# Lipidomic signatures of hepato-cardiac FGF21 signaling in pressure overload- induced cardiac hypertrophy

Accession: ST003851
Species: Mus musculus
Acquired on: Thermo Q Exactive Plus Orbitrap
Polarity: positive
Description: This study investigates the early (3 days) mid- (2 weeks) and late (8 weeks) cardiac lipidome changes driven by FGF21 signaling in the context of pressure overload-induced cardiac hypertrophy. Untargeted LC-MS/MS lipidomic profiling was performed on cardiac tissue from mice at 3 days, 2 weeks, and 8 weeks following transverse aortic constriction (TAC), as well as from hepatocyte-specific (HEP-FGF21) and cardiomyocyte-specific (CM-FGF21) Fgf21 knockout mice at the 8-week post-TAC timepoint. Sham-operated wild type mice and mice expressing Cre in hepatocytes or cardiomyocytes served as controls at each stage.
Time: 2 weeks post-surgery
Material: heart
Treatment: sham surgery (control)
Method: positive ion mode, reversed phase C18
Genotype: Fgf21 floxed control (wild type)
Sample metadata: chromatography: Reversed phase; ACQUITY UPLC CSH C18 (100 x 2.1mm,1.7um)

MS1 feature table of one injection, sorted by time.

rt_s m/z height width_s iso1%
654 358.367 8.1e4 133 -
654 306.191 7.7e4 52 -
656 784.586 1.5e5 25 -
656 838.533 1.3e5 14 54
656 793.541 9.3e4 7 -
656 851.489 7.7e4 11 -
657 816.551 1.6e6 13 50
657 881.674 4.2e5 11 50
657 747.638 1.8e5 13 55
657 195.123 1.7e5 4 -
657 654.555 1.4e5 17 -
658 724.525 2.5e5 13 47
658 773.580 1.7e5 11 -
658 1496.105 1.5e5 9 79
658 332.206 1.2e5 49 -
658 852.620 8.9e4 10 53
658 629.551 7.5e4 11 -
659 732.555 2.8e5 19 42
659 195.138 8.1e4 55 -
660 738.586 2.3e5 11 53
660 502.316 1.6e5 75 -
660 774.647 8.4e4 8 -
661 822.637 1.8e6 19 -
661 820.585 6.3e5 22 50
661 824.643 2.4e5 20 -
661 830.665 1.5e5 10 59
661 749.568 1.4e5 14 -
661 857.675 1.2e5 10 -
661 420.295 8.1e4 48 -
661 434.274 7.9e4 84 -
662 858.669 2.6e5 15 52
662 352.232 9.0e4 79 -
662 781.594 7.5e4 8 -
663 822.598 3.7e5 14 42
663 832.621 9.1e4 17 -
663 823.640 9.7e5 19 -
663 748.565 3.0e5 15 -
663 195.122 1.6e5 20 -
665 178.122 1.9e5 298 -
666 652.551 6.9e5 9 47
666 839.663 2.0e5 10 64
666 796.524 1.0e5 9 51
667 774.540 1.4e6 9 44
667 853.679 1.9e5 11 55
668 766.611 1.9e5 37 49
668 611.539 1.3e5 12 44
668 502.292 1.1e5 11 -
668 809.478 7.5e4 7 -
669 860.614 3.5e5 13 52
669 484.282 1.1e5 12 -
669 758.554 9.5e4 8 -
670 896.685 3.7e5 14 55
670 835.588 1.4e5 25 -
671 848.650 8.2e4 30 -
673 888.646 1.4e6 14 57
673 885.616 2.3e5 21 28
673 865.621 1.3e5 11 -
673 805.553 7.6e4 18 -
674 741.628 1.9e5 11 -
674 716.596 9.3e4 24 -
674 528.308 7.8e4 9 -
674 789.098 7.8e4 11 -
675 184.073 2.1e6 7 5
675 684.203 1.5e6 9 55
675 920.684 5.8e5 16 59
675 637.556 1.1e5 13 -
675 787.094 7.6e4 10 -
676 804.626 4.2e5 19 52
676 906.668 1.2e5 15 -
677 863.617 1.7e6 14 34
677 884.613 4.0e5 21 -
677 817.690 2.6e5 12 55
677 793.628 1.7e5 22 -
677 486.407 1.2e5 9 -
677 240.243 1.1e5 245 -
677 786.090 8.8e4 12 -
677 742.633 7.6e4 8 -
678 782.621 1.9e6 17 25
678 800.556 6.3e5 25 -
678 797.592 3.4e5 24 -
678 865.677 1.6e5 15 67
678 879.693 1.3e5 10 49
678 788.097 1.2e5 11 -
678 182.190 7.9e4 187 -
679 918.686 1.5e5 9 67
679 804.552 1.5e5 17 -
679 805.594 1.2e5 16 -
679 732.591 9.6e4 25 58
680 214.227 1.0e5 191 -
680 798.595 1.6e5 19 -
681 790.573 7.0e5 17 55
681 801.559 3.3e5 19 22
681 576.571 3.3e5 15 38
682 804.590 2.3e5 14 -
682 794.603 2.0e5 31 56
682 830.675 1.1e5 16 64
682 542.884 1.0e5 20 -
682 543.135 8.1e4 15 -
682 784.628 7.9e4 17 -
683 723.511 9.5e4 18 -
